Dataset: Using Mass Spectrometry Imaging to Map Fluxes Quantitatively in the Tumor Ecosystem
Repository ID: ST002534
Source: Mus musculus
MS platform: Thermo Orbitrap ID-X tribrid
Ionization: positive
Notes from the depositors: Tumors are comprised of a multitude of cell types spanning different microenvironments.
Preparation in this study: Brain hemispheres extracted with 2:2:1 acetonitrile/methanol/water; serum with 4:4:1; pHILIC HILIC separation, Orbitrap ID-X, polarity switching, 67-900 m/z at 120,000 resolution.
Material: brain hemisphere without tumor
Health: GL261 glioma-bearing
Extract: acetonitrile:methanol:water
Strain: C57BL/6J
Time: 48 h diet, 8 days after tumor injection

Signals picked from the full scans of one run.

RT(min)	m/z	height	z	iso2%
6.28	314.100	6.0e4	-	-
6.31	308.085	7.5e4	-	-
6.31	123.055	4.4e4	-	-
6.31	131.622	4.0e4	-	-
6.31	131.624	3.8e4	-	-
6.34	674.150	6.3e4	-	-
6.39	217.129	7.7e4	-	-
6.39	80.049	4.0e4	-	-
6.42	255.145	7.0e4	-	-
6.42	171.113	5.3e4	-	-
6.45	152.086	3.6e4	-	-
6.45	127.073	2.4e4	-	-
6.45	93.040	2.2e4	-	-
6.45	202.180	2.1e4	-	-
6.45	89.042	1.9e4	-	-
6.48	174.075	5.5e4	-	-
6.48	299.166	4.9e4	-	-
6.48	300.169	4.9e4	-	-
6.48	82.052	4.4e4	-	-
6.48	81.048	3.5e4	-	-
6.48	137.071	3.2e4	-	-
6.48	105.045	3.1e4	-	-
6.48	150.081	2.6e4	-	-
6.48	150.078	1.8e4	-	-
6.51	301.172	4.2e4	-	-
6.51	298.162	3.2e4	-	-
6.51	148.099	1.9e4	-	-
6.54	135.048	7.0e4	-	-
6.54	180.069	5.7e4	-	-
6.54	425.044	2.3e4	-	-
6.54	82.056	2.1e4	-	-
6.56	134.045	7.9e4	-	-
6.56	164.065	7.9e4	-	-
6.56	176.055	6.6e4	-	-
6.56	181.072	6.5e4	-	-
6.56	162.076	6.3e4	-	-
6.56	76.030	5.0e4	-	-
6.56	125.000	5.0e4	-	-
6.56	120.047	5.0e4	-	-
6.56	163.061	4.7e4	-	-
6.56	158.045	4.4e4	-	-
6.56	86.096	4.4e4	-	-
6.56	162.058	4.2e4	-	-
6.56	83.060	3.8e4	-	-
6.56	137.074	3.3e4	-	-
6.56	367.150	2.4e4	-	-
6.56	75.027	1.5e4	-	-
6.59	82.052	6.2e4	-	-
6.59	86.059	6.0e4	-	-
6.59	70.037	5.8e4	-	-
6.59	137.053	5.4e4	-	-
6.59	427.106	5.3e4	-	-
6.59	179.065	3.7e4	-	-
6.59	212.092	3.3e4	-	-
6.59	262.046	3.0e4	-	-
6.59	72.062	2.3e4	-	-
6.59	71.059	2.1e4	-	-
6.59	139.988	1.9e4	-	-
6.59	222.029	1.7e4	-	-
6.59	88.039	1.7e4	-	-
6.62	71.040	7.8e4	-	-
6.62	70.056	5.7e4	-	-
6.62	275.052	2.1e4	-	-
6.62	178.062	1.3e4	-	-
6.65	80.045	3.1e4	-	-
6.65	82.056	2.7e4	-	-
6.68	91.029	6.5e4	-	-
6.68	98.984	4.4e4	-	-
6.68	83.060	2.8e4	-	-
6.68	194.084	2.7e4	-	-
6.68	69.034	2.7e4	-	-
6.70	773.139	4.1e4	-	-
6.70	108.078	2.0e4	-	-
6.70	138.091	1.6e4	-	-
6.73	212.092	5.9e4	-	-
6.76	216.059	2.4e4	-	-
6.76	121.966	2.1e4	-	-
6.76	103.956	7.1e3	-	-
6.76	123.080	6.6e3	-	-
6.79	238.045	7.8e4	1	-
6.79	146.980	4.3e4	-	-
6.79	431.119	4.2e4	-	-
6.79	434.129	3.6e4	-	-
6.79	399.129	3.3e4	1	-
6.79	241.055	2.9e4	-	-
6.79	105.045	2.8e4	-	-
6.79	118.060	2.4e4	-	-
6.79	249.063	2.3e4	-	-
6.79	90.091	1.7e4	-	-
6.79	402.139	1.6e4	-	-
6.79	203.114	1.5e4	-	-
6.79	173.021	1.1e4	-	-
6.79	121.086	1.0e4	-	-
6.79	95.060	9.7e3	-	-
6.79	72.081	6.6e3	-	-
6.79	171.149	6.6e3	-	-
6.79	347.024	5.8e3	-	-
6.82	114.066	6.3e4	-	-
6.82	325.043	5.8e4	-	-
6.82	194.085	4.8e4	-	-
